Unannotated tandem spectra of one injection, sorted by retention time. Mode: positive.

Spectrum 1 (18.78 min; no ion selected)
601.1000 (83), 627.0000 (81), 629.4000 (85), 630.8000 (80), 654.7000 (80), 657.2000 (96), 666.6000 (77), 669.1000 (79), 681.2000 (80), 714.8000 (80), 715.6000 (100), 720.4000 (81), 792.8000 (89), 797.6000 (80)

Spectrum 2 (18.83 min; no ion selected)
609.1000 (87), 610.0000 (84), 617.0000 (95), 629.0000 (80), 672.0000 (91), 675.6000 (100), 688.9000 (96), 698.7000 (84), 701.3000 (84), 703.2000 (80), 727.7000 (81), 739.4000 (89), 746.1000 (87), 771.9000 (82)

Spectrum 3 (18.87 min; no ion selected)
613.1000 (87), 617.0000 (81), 620.4000 (81), 627.6000 (94), 628.9000 (87), 643.0000 (87), 669.0000 (80), 675.5000 (100), 691.8000 (86), 713.7000 (88), 716.2000 (81), 834.4000 (82), 841.1000 (80), 846.1000 (80)

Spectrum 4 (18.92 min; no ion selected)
611.5000 (56), 617.0000 (92), 631.0000 (56), 657.1000 (61), 671.6000 (60), 675.6000 (100), 676.9000 (60), 725.4000 (60), 765.2000 (57), 773.7000 (60), 846.1000 (94), 846.5000 (86), 847.4000 (96), 849.4000 (57)

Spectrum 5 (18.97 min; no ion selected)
611.6000 (25), 615.2000 (29), 628.7000 (25), 645.2000 (27), 675.6000 (30), 683.9000 (26), 687.2000 (27), 703.1000 (24), 725.7000 (26), 763.2000 (25), 769.6000 (27), 846.0000 (37), 846.5000 (100), 848.5000 (25)

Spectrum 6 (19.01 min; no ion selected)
617.3000 (36), 629.6000 (32), 655.8000 (38), 673.1000 (32), 680.8000 (31), 685.3000 (31), 714.9000 (38), 744.0000 (35), 747.0000 (34), 788.4000 (31), 795.5000 (32), 845.9000 (37), 846.6000 (100), 847.5000 (34)

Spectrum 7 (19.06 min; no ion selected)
601.3000 (52), 655.8000 (67), 665.2000 (55), 667.0000 (61), 671.3000 (52), 675.3000 (53), 707.3000 (52), 761.4000 (52), 805.5000 (55), 814.8000 (53), 834.7000 (54), 845.8000 (61), 846.6000 (100), 847.3000 (51)

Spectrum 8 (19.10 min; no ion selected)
617.6000 (77), 629.3000 (100), 639.4000 (72), 641.4000 (78), 671.5000 (80), 675.1000 (71), 687.9000 (73), 703.7000 (83), 714.9000 (82), 715.8000 (75), 721.7000 (71), 727.3000 (71), 846.1000 (96), 848.8000 (71)

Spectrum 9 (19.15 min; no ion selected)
617.5000 (84), 619.4000 (88), 639.7000 (87), 641.7000 (99), 665.6000 (79), 692.7000 (80), 699.4000 (94), 702.2000 (80), 771.0000 (85), 772.1000 (83), 775.3000 (77), 846.4000 (100), 847.0000 (77), 848.0000 (82)

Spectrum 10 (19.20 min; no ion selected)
601.1000 (79), 611.5000 (76), 619.0000 (84), 627.4000 (100), 641.6000 (83), 662.0000 (76), 671.5000 (78), 685.7000 (76), 688.3000 (76), 699.3000 (89), 732.8000 (81), 811.8000 (77), 826.6000 (80), 846.0000 (89)

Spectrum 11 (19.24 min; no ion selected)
613.8000 (74), 617.5000 (90), 641.4000 (79), 643.2000 (80), 645.6000 (71), 655.0000 (71), 688.3000 (100), 690.9000 (72), 702.0000 (73), 712.4000 (74), 718.1000 (73), 757.9000 (78), 783.1000 (72), 841.9000 (72)

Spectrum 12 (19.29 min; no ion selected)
641.6000 (85), 646.8000 (75), 655.1000 (75), 671.1000 (91), 674.9000 (95), 685.6000 (74), 698.8000 (72), 718.6000 (100), 729.8000 (73), 740.0000 (73), 767.1000 (71), 780.5000 (73), 782.7000 (78), 847.9000 (96)

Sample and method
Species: Homo sapiens
Study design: Human mammary epithelial stem-like cells were transfected to overexpress G6PD in the cytosol or on the peroxisomal membrane. Lipidomic profiles were compared to test whether peroxisomal membrane G6PD supports ether lipid synthesis.
Strain: hMEC FL2
Material: mammary epithelial stem-like cells
Method: P241-P369 scan
Title: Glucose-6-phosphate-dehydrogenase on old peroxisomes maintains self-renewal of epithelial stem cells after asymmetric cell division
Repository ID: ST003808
